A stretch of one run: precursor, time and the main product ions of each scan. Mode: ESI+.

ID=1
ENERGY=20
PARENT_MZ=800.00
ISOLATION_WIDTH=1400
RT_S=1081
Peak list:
MZ:124.0942 | intensity:1000
MZ:1416.3915 | intensity:266
//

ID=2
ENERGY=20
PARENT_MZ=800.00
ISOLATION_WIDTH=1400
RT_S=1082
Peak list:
MZ:124.0949 | intensity:1000
//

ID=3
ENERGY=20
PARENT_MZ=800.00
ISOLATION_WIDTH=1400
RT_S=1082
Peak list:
MZ:124.0964 | intensity:1000
//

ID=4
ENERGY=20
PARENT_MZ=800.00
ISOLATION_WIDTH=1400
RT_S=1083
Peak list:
MZ:124.0956 | intensity:1000
//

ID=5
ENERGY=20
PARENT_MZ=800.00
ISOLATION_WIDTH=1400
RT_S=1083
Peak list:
MZ:124.0952 | intensity:1000
//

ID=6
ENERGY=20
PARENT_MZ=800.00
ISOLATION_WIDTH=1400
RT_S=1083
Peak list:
MZ:124.0944 | intensity:1000
//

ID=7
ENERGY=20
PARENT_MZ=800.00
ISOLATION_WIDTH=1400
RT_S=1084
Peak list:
MZ:124.0944 | intensity:1000
//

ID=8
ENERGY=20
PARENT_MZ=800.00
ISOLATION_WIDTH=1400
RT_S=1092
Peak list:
MZ:1379.8713 | intensity:1000
//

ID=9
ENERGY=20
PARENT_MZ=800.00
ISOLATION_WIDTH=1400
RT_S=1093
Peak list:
MZ:519.4062 | intensity:1000
//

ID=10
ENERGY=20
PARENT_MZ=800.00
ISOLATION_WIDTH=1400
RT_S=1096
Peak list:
MZ:1436.6918 | intensity:1000
//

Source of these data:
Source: Centella asiatica
Instrument: Waters Synapt-XS
Extract: methanol
Material: callus
Method: HSS T3 C18 reversed phase, positive ESI, Synapt XS
Callus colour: white
Treatment: white fluorescent light
Sample: callus type: Centella white callus
Title: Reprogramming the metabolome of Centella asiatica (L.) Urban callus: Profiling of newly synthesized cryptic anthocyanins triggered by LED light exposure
